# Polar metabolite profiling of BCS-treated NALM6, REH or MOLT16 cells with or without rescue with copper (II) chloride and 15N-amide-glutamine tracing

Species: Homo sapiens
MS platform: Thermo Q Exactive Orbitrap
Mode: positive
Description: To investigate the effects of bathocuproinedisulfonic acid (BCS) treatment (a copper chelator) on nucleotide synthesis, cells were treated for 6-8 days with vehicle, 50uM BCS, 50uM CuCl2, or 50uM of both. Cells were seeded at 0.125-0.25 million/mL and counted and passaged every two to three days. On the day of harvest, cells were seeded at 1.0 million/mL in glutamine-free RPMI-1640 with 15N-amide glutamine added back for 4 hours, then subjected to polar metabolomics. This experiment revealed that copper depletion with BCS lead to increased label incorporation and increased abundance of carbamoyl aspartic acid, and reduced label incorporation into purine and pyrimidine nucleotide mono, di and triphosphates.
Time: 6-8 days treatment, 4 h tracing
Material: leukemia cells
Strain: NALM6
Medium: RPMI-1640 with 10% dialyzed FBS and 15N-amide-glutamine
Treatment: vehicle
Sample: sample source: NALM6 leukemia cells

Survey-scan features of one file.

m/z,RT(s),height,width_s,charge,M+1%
363.066,680,8.3e4,15,-,-
424.108,680,8.2e4,34,-,-
88.039,680,8.2e4,30,-,-
390.063,680,7.9e4,45,-,-
302.048,680,7.5e4,24,-,-
317.060,680,6.6e4,13,-,-
350.061,682,2.5e5,19,-,-
314.107,682,2.3e5,25,-,-
430.029,682,2.0e5,30,-,-
441.065,682,1.7e5,28,-,-
310.076,682,1.5e5,39,-,-
234.041,682,1.2e5,51,-,-
744.080,682,1.1e5,15,-,-
251.185,682,1.1e5,466,-,-
160.037,682,9.8e4,9,-,-
177.051,682,7.6e4,9,-,-
406.096,682,7.3e4,51,-,-
127.039,682,6.2e4,15,-,-
246.984,683,5.0e5,39,-,-
200.030,683,3.4e5,13,-,-
391.043,683,2.9e5,16,-,-
529.988,683,2.7e5,21,-,-
319.112,683,1.8e5,16,-,-
531.983,683,1.7e5,13,-,-
181.025,683,1.2e5,13,-,-
211.035,683,1.2e5,15,-,-
443.066,683,1.1e5,24,-,-
157.080,683,9.6e4,55,-,-
150.128,683,9.5e4,204,-,-
312.091,683,8.3e4,45,-,-
359.069,683,7.6e4,28,-,-
229.045,685,4.2e5,15,-,-
269.037,685,2.0e5,13,-,-
277.065,685,1.8e5,27,-,-
362.118,685,1.6e5,13,-,-
484.129,685,1.5e5,36,-,-
308.060,685,1.4e5,18,-,-
243.073,685,1.2e5,22,-,-
362.069,685,1.1e5,49,-,-
469.000,685,9.0e4,27,-,-
461.015,685,8.1e4,25,-,-
209.003,685,8.1e4,12,-,-
116.034,685,6.9e4,63,-,-
330.041,685,6.3e4,10,-,-
360.112,686,3.2e5,15,-,-
316.065,686,1.4e5,37,-,-
395.998,686,1.1e5,13,-,-
172.061,686,1.0e5,24,-,-
446.020,686,9.0e4,25,-,-
317.047,686,7.1e4,43,-,-
447.018,687,3.3e5,28,1,15
305.097,687,2.3e5,15,-,-
462.992,687,1.7e5,30,-,-
268.966,687,9.2e4,34,-,-
205.082,687,8.5e4,18,-,-
376.086,687,6.1e4,69,-,-
365.067,689,4.2e5,15,-,-
307.065,689,2.0e5,18,-,-
327.078,689,1.4e5,12,-,-
262.055,689,1.3e5,7,-,-
381.041,689,1.2e5,15,-,-
190.108,689,9.6e4,203,-,-
184.082,689,8.2e4,16,-,-
412.960,689,8.1e4,21,-,-
414.950,689,7.5e4,25,-,-
484.276,690,2.1e5,18,1,31
446.034,690,1.0e5,27,-,-
243.049,690,9.8e4,16,-,-
147.092,690,8.2e4,290,-,-
202.035,690,7.3e4,13,-,-
140.995,692,2.1e5,15,-,-
470.113,692,1.3e5,22,-,-
290.145,692,1.2e5,13,-,-
408.005,692,9.0e4,34,-,-
299.037,692,8.0e4,22,-,-
123.100,692,7.6e4,222,-,-
251.068,692,7.3e4,51,-,-
207.061,693,5.0e5,49,-,-
187.001,693,4.3e5,18,-,-
208.982,693,2.6e5,15,-,-
330.028,693,2.5e5,30,-,-
645.128,693,2.3e5,16,1,27
513.120,693,9.3e4,39,-,-
421.334,693,8.0e4,213,-,-
398.108,693,7.0e4,33,-,-
351.102,695,2.6e5,37,-,-
329.044,695,1.9e5,45,-,-
301.052,695,1.1e5,21,-,-
475.069,695,9.2e4,15,-,-
340.026,695,8.5e4,33,-,-
438.985,695,7.6e4,10,-,-
388.086,695,6.6e4,30,-,-
318.091,695,6.2e4,10,-,-
333.092,695,6.1e4,7,-,-
118.079,696,2.3e5,51,-,-
406.018,696,1.0e5,22,-,-
507.091,696,7.7e4,16,-,-
236.124,696,6.9e4,16,-,-
468.016,696,6.5e4,18,-,-
252.992,698,5.6e5,31,-,-
334.076,698,4.8e5,36,1,12
482.996,698,1.9e5,27,-,-
441.078,698,1.1e5,36,-,-
196.983,698,1.0e5,25,-,-
164.085,698,9.5e4,40,-,-
312.018,698,7.3e4,46,-,-
512.047,698,7.1e4,13,-,-
303.031,698,7.0e4,10,-,-
329.032,698,6.3e4,21,-,-
246.000,699,6.3e5,39,-,-
334.983,699,1.6e5,21,-,-
361.086,699,1.6e5,18,-,-
425.083,699,1.6e5,22,-,-
261.036,699,8.7e4,12,-,-
232.064,699,7.8e4,51,-,-
167.034,699,6.9e4,93,-,-
206.055,699,6.6e4,52,-,-
340.078,701,1.8e5,9,-,-
460.203,701,1.0e5,257,-,-
395.108,701,6.6e4,13,-,-
343.084,702,8.1e4,12,-,-
474.085,704,1.9e5,18,-,-
232.042,704,1.2e5,51,-,-
452.102,704,1.1e5,52,-,-
113.023,704,8.2e4,18,-,-
424.087,704,7.2e4,21,-,-
184.081,704,6.0e4,10,-,-
377.081,705,4.0e5,16,1,15
469.129,705,1.8e5,19,-,-
292.065,705,1.5e5,42,-,-
449.034,705,1.5e5,13,-,-
333.041,705,1.2e5,19,-,-
274.066,705,8.7e4,12,-,-
410.091,705,8.1e4,31,-,-
485.012,705,8.0e4,16,-,-
344.107,705,7.9e4,12,-,-
422.092,705,7.4e4,45,-,-
209.154,705,6.5e4,95,-,-
184.067,705,6.2e4,10,-,-
260.039,707,3.4e5,15,-,-
336.091,707,2.1e5,22,-,-
268.065,707,1.4e5,19,-,-
680.474,707,9.7e4,110,-,-
387.063,707,8.0e4,46,-,-
427.098,707,7.6e4,28,-,-
442.097,707,7.1e4,24,-,-
470.032,707,6.8e4,15,-,-
189.051,708,6.5e5,43,-,-
216.050,708,3.6e5,15,-,-
319.076,708,3.3e5,18,1,14
477.084,708,2.5e5,18,1,21
238.038,708,2.2e5,10,-,-
444.078,708,2.0e5,12,-,-
473.032,708,1.2e5,13,-,-
434.091,708,1.1e5,28,-,-
472.129,708,9.3e4,16,-,-
467.022,708,8.5e4,16,-,-
414.976,708,8.3e4,16,-,-
261.021,708,8.2e4,22,-,-
291.031,708,8.2e4,13,-,-
635.138,708,7.9e4,19,-,-
358.981,708,7.6e4,19,-,-
386.080,708,7.6e4,15,-,-
126.019,708,7.5e4,36,-,-
226.993,708,6.3e4,16,-,-
233.026,710,6.1e5,12,-,-
174.998,710,4.9e5,22,-,-
347.070,710,3.1e5,46,-,-
162.040,710,2.9e5,54,-,-
419.080,710,2.5e5,18,-,-
336.999,710,2.4e5,15,-,-
129.018,710,2.3e5,45,-,-
193.009,710,2.1e5,22,-,-
410.072,710,1.8e5,56,-,-
445.039,710,1.8e5,15,-,-
446.093,710,1.7e5,10,-,-
266.026,710,1.6e5,13,-,-
144.029,710,1.5e5,58,-,-
451.050,710,1.4e5,10,-,-
332.044,710,1.3e5,16,-,-
443.094,710,1.3e5,12,-,-
448.050,710,1.2e5,13,-,-
598.000,710,1.1e5,24,-,-
354.102,710,1.1e5,27,-,-
740.009,710,1.1e5,15,-,-
462.054,710,9.3e4,10,-,-
257.076,710,8.1e4,15,-,-
320.107,710,7.8e4,12,-,-
143.045,710,7.5e4,67,-,-
264.976,710,7.4e4,25,-,-
555.022,710,6.8e4,10,-,-
247.004,710,6.6e4,30,-,-
382.096,710,6.6e4,33,-,-
336.003,710,6.5e4,16,-,-
258.060,710,6.1e4,12,-,-
270.982,710,6.0e4,18,-,-
613.155,711,6.0e5,13,1,27
338.070,711,3.5e5,16,-,-
211.019,711,3.3e5,22,-,-
255.008,711,2.4e5,22,-,-
261.071,711,1.7e5,13,-,-
172.024,711,1.7e5,43,-,-
383.091,711,1.3e5,28,-,-
616.159,711,1.3e5,13,-,-
742.002,711,1.2e5,18,-,-
226.035,711,1.2e5,13,-,-
467.007,711,9.5e4,10,-,-
172.141,711,8.0e4,459,-,-
282.000,711,6.7e4,9,-,-
360.052,713,3.0e5,16,-,-
289.066,713,1.4e5,16,-,-
289.102,713,6.6e4,10,-,-
146.165,713,6.3e4,45,-,-
348.054,714,2.5e5,33,-,-
443.051,714,2.0e5,13,-,-
487.028,714,1.7e5,16,-,-
340.086,714,1.4e5,26,-,-
355.097,714,1.2e5,18,-,-
165.051,714,8.3e4,19,-,-
323.044,714,7.6e4,13,-,-
400.086,714,6.7e4,18,-,-
469.990,714,6.6e4,20,-,-
329.058,714,6.1e4,12,-,-
277.102,716,5.6e5,15,1,11
203.150,716,2.0e5,20,-,-
259.092,716,1.9e5,13,-,-
156.991,716,1.6e5,15,-,-
465.032,716,1.4e5,13,-,-
641.146,716,9.8e4,12,-,-
388.047,717,5.9e5,15,1,15
164.067,717,3.3e5,18,-,-
593.080,717,1.7e5,15,-,-
590.089,717,1.2e5,15,-,-
236.051,717,1.2e5,12,-,-
228.975,717,1.1e5,14,-,-
205.086,717,9.8e4,459,-,-
82.014,717,7.9e4,17,-,-
139.988,717,7.5e4,14,-,-
345.041,717,7.3e4,13,-,-
195.025,719,3.5e5,12,-,-
746.096,719,2.5e5,30,1,31
454.096,719,1.6e5,14,-,-
344.057,719,1.5e5,18,-,-
269.037,719,1.4e5,16,-,-
358.097,719,1.2e5,23,-,-
404.021,719,1.1e5,16,-,-
117.114,719,6.8e4,15,-,-
270.001,719,6.4e4,11,-,-
270.057,719,6.2e4,9,-,-
144.066,720,5.3e5,54,1,7
123.040,720,4.8e5,18,1,14
248.076,720,2.2e5,17,-,-
190.972,720,6.7e4,19,-,-
126.055,722,5.5e5,50,-,-
285.068,722,1.1e5,12,-,-
353.090,722,6.9e4,21,-,-
290.268,722,6.4e4,415,-,-
245.076,723,6.1e5,14,1,10
271.053,723,1.8e5,40,-,-
299.012,725,8.5e4,12,-,-
433.038,725,8.5e4,15,-,-
352.086,726,4.3e5,33,-,-
259.020,726,1.9e5,14,-,-
277.031,726,6.7e4,12,-,-
428.082,728,3.0e5,50,1,21
142.939,728,9.5e4,18,-,-
739.960,728,8.8e4,15,-,-
115.039,728,7.8e4,56,-,-
201.040,728,7.3e4,15,-,-
427.086,728,6.7e4,54,-,-
312.037,728,6.7e4,14,-,-
717.976,729,2.1e5,17,1,38
215.081,729,6.3e4,12,-,-
270.102,731,8.9e4,195,-,-
180.045,731,7.9e4,30,-,-
279.070,731,6.7e4,18,-,-
524.970,732,5.3e5,17,1,24
444.030,732,2.4e5,36,-,-
992.909,732,2.3e5,12,1,35
97.027,732,2.2e5,17,-,-
525.953,732,1.4e5,14,-,-
564.945,732,1.1e5,18,-,-
566.977,732,1.0e5,17,-,-
562.964,732,9.8e4,17,-,-
570.950,732,9.6e4,17,-,-
567.920,732,8.2e4,18,-,-
565.996,732,6.7e4,18,-,-
970.934,732,6.7e4,12,-,-
506.944,734,5.0e5,15,-,-
547.973,734,4.7e5,15,-,-
447.022,734,3.5e5,26,-,-
319.064,734,3.2e5,95,-,-
97.029,734,2.4e5,18,-,-
523.972,734,1.7e5,15,-,-
991.911,734,1.2e5,12,-,-
529.922,734,1.0e5,18,-,-
987.961,734,9.1e4,12,-,-
622.932,734,8.6e4,12,-,-
380.166,734,8.4e4,218,-,-
716.980,734,7.3e4,15,-,-
528.941,734,7.1e4,36,-,-
605.919,734,6.9e4,18,-,-
178.159,734,6.3e4,140,-,-
529.939,735,2.4e5,32,-,-
243.026,735,9.9e4,17,-,-
406.005,735,7.3e4,27,-,-
384.076,737,4.3e5,21,1,18
401.102,737,1.1e5,17,-,-
331.006,737,8.1e4,14,-,-
663.452,737,7.5e4,125,-,-
180.175,737,6.2e4,402,-,-
310.008,738,2.6e5,14,-,-
292.981,738,1.7e5,15,-,-
176.995,738,1.6e5,15,-,-
227.183,738,1.3e5,462,-,-
699.964,738,1.3e5,12,-,-
389.032,738,1.2e5,18,-,-
523.930,738,9.6e4,18,-,-
305.060,738,8.5e4,15,-,-
416.985,738,7.3e4,26,-,-
308.079,738,6.9e4,15,-,-
423.032,738,6.2e4,27,-,-
417.969,740,3.5e5,17,-,-
297.055,740,2.8e5,15,1,20
256.030,740,2.0e5,15,-,-
190.050,740,1.2e5,458,-,-
439.938,740,1.2e5,17,-,-
314.963,740,1.1e5,18,-,-
289.979,740,9.2e4,14,-,-
245.040,740,9.0e4,12,-,-
264.071,741,2.5e5,15,-,-
337.075,741,2.1e5,112,-,-
396.075,741,8.0e4,35,-,-
230.990,741,7.6e4,14,-,-
303.045,741,6.5e4,12,-,-
341.002,743,5.2e5,20,1,7
362.984,743,2.5e5,23,-,-
286.053,743,1.3e5,14,-,-
356.081,743,1.1e5,18,-,-
127.039,743,8.5e4,23,-,-
363.066,744,3.3e5,14,1,15
236.998,744,1.3e5,24,-,-
400.968,744,6.7e4,29,-,-
440.961,744,6.4e4,24,-,-
609.076,746,2.2e5,15,1,23
384.966,746,1.3e5,32,-,-
606.085,746,1.0e5,14,-,-
617.944,748,1.4e5,38,2,54
362.082,748,7.2e4,14,-,-
506.957,752,3.8e5,21,-,-
242.175,752,8.7e4,458,-,-
529.083,752,7.7e4,30,-,-
505.959,754,3.0e5,17,-,-
114.045,754,9.0e4,27,-,-
546.989,754,7.7e4,14,-,-
284.059,755,1.2e5,66,-,-
505.974,755,8.5e4,21,-,-
548.986,755,8.0e4,11,-,-
249.023,757,1.2e5,14,-,-
342.041,757,9.1e4,17,-,-
509.955,757,8.3e4,20,-,-
286.979,757,8.1e4,12,-,-
335.071,757,7.5e4,12,-,-
400.087,758,2.3e5,15,-,-
378.065,758,1.8e5,20,-,-
266.050,758,1.6e5,14,-,-
271.005,758,1.2e5,15,-,-
370.075,758,8.0e4,18,-,-
398.994,758,6.6e4,15,-,-
263.086,760,5.5e5,14,1,9
307.089,760,3.6e5,14,-,-
248.039,760,2.7e5,15,-,-
344.047,760,2.2e5,12,-,-
706.222,760,1.4e5,23,-,-
988.311,760,8.8e4,15,-,-
405.043,760,8.1e4,14,-,-
618.320,760,8.0e4,51,-,-
399.091,760,6.2e4,15,-,-
706.650,760,6.0e4,30,-,-
361.039,761,4.1e5,17,-,-
189.160,761,4.1e5,20,1,12
383.021,761,3.4e5,18,1,13
329.070,761,2.8e5,12,-,-
706.079,761,1.5e5,27,-,-
618.070,764,1.4e5,59,-,-
320.000,764,1.0e5,20,-,-
362.036,764,9.9e4,18,-,-
340.026,764,9.5e4,39,-,-
302.242,764,9.2e4,129,-,-
706.508,764,8.8e4,27,-,-
157.080,764,7.4e4,48,-,-
176.140,764,6.4e4,20,-,-
230.027,766,4.9e5,44,1,7
234.077,766,1.7e5,23,-,-
232.042,766,9.5e4,27,-,-
304.022,766,8.0e4,20,-,-
338.340,766,6.9e4,151,-,-
823.427,766,6.7e4,11,3,141
442.958,766,6.6e4,17,-,-
483.973,766,6.4e4,12,-,-
